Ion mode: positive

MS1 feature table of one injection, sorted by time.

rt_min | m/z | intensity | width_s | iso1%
17.08 | 647.643 | 3.0e1 | 5 | -
17.08 | 690.682 | 2.9e1 | 10 | -
17.08 | 583.612 | 2.6e1 | 2 | -
17.08 | 611.630 | 2.3e1 | 9 | -
17.08 | 542.569 | 1.9e1 | 7 | -
17.08 | 349.192 | 1.1e1 | 5 | -
17.09 | 554.573 | 5.0e1 | 4 | -
17.09 | 562.537 | 4.7e1 | 7 | -
17.09 | 644.610 | 3.8e1 | 13 | -
17.09 | 621.618 | 3.7e1 | 5 | -
17.09 | 553.554 | 3.2e1 | 2 | -
17.09 | 385.299 | 3.2e1 | 7 | -
17.09 | 600.551 | 3.1e1 | 14 | -
17.09 | 441.308 | 3.1e1 | 5 | -
17.09 | 523.502 | 3.0e1 | 3 | -
17.09 | 482.468 | 2.3e1 | 4 | -
17.09 | 440.365 | 2.0e1 | 5 | -
17.09 | 414.276 | 1.6e1 | 4 | -
17.09 | 479.427 | 1.4e1 | 3 | -
17.09 | 124.087 | 1.2e1 | 5 | -
17.10 | 660.639 | 4.2e1 | 7 | -
17.10 | 629.563 | 3.2e1 | 4 | -
17.10 | 565.560 | 3.1e1 | 12 | -
17.10 | 611.641 | 2.9e1 | 5 | -
17.10 | 557.476 | 2.4e1 | 8 | -
17.10 | 518.467 | 2.1e1 | 6 | -
17.10 | 340.354 | 2.0e1 | 3 | -
17.10 | 609.504 | 1.9e1 | 6 | -
17.10 | 513.534 | 1.5e1 | 3 | -
17.11 | 401.293 | 3.8e1 | 9 | -
17.11 | 628.576 | 3.6e1 | 5 | -
17.11 | 321.321 | 2.1e1 | 3 | -
17.11 | 569.600 | 1.9e1 | 8 | -
17.11 | 575.413 | 1.9e1 | 3 | -
17.11 | 112.086 | 1.6e1 | 6 | -
17.11 | 147.938 | 1.1e1 | 6 | -
17.12 | 524.520 | 4.3e1 | 15 | -
17.12 | 487.378 | 3.7e1 | 5 | -
17.12 | 534.500 | 3.3e1 | 14 | -
17.12 | 656.604 | 2.9e1 | 9 | -
17.12 | 605.581 | 2.9e1 | 6 | -
17.12 | 853.457 | 2.1e1 | 14 | -
17.12 | 577.400 | 1.9e1 | 5 | -
17.12 | 620.483 | 1.1e1 | 4 | -
17.12 | 928.597 | 1.1e1 | 3 | -
17.12 | 540.555 | 4.2e1 | 4 | -
17.12 | 548.517 | 4.1e1 | 8 | -
17.12 | 661.645 | 2.8e1 | 5 | -
17.12 | 700.651 | 2.7e1 | 5 | -
17.12 | 537.510 | 2.5e1 | 6 | -
17.12 | 696.654 | 1.8e1 | 6 | -
17.13 | 538.533 | 4.9e1 | 17 | -
17.13 | 441.313 | 3.8e1 | 6 | -
17.13 | 688.674 | 3.7e1 | 12 | -
17.13 | 652.668 | 3.7e1 | 10 | -
17.13 | 672.652 | 3.3e1 | 4 | -
17.13 | 546.506 | 2.9e1 | 6 | -
17.13 | 627.574 | 2.8e1 | 4 | -
17.13 | 680.697 | 2.6e1 | 7 | -
17.13 | 645.630 | 2.5e1 | 4 | -
17.13 | 670.623 | 2.5e1 | 4 | -
17.13 | 573.521 | 2.2e1 | 4 | -
17.13 | 744.530 | 1.6e1 | 4 | -
17.13 | 802.592 | 1.5e1 | 5 | -
17.14 | 650.669 | 4.4e1 | 4 | -
17.14 | 680.706 | 3.6e1 | 9 | -
17.14 | 591.560 | 3.3e1 | 4 | -
17.14 | 649.650 | 3.2e1 | 5 | -
17.14 | 508.493 | 2.6e1 | 6 | -
17.14 | 498.511 | 2.1e1 | 5 | -
17.14 | 528.425 | 2.1e1 | 5 | -
17.14 | 495.467 | 1.8e1 | 3 | -
17.14 | 454.390 | 1.8e1 | 5 | -
17.14 | 505.442 | 1.7e1 | 4 | -
17.14 | 407.345 | 1.3e1 | 6 | -
17.15 | 401.286 | 3.4e1 | 2 | -
17.15 | 711.546 | 2.4e1 | 3 | -
17.15 | 507.464 | 2.2e1 | 7 | -
17.15 | 700.693 | 2.1e1 | 7 | -
17.15 | 129.992 | 1.7e1 | 6 | -
17.15 | 927.253 | 1.2e1 | 6 | -
17.16 | 357.271 | 4.1e1 | 3 | -
17.16 | 666.676 | 4.1e1 | 4 | -
17.16 | 586.536 | 4.0e1 | 4 | -
17.16 | 419.323 | 3.5e1 | 10 | -
17.16 | 537.523 | 3.4e1 | 12 | -
17.16 | 686.664 | 2.6e1 | 5 | -
17.17 | 749.543 | 3.9e1 | 6 | -
17.17 | 1348.903 | 3.6e1 | 5 | -
17.17 | 721.514 | 3.6e1 | 8 | -
17.17 | 637.644 | 3.2e1 | 9 | -
17.17 | 273.174 | 2.7e1 | 8 | -
17.17 | 954.642 | 1.5e1 | 4 | -
17.17 | 696.519 | 4.6e1 | 6 | -
17.17 | 844.649 | 3.7e1 | 6 | -
17.17 | 633.624 | 3.5e1 | 4 | -
17.17 | 845.655 | 3.3e1 | 5 | -
17.17 | 102.089 | 2.4e1 | 3 | -
17.17 | 1356.961 | 1.8e1 | 4 | 83
17.17 | 527.533 | 1.7e1 | 3 | -
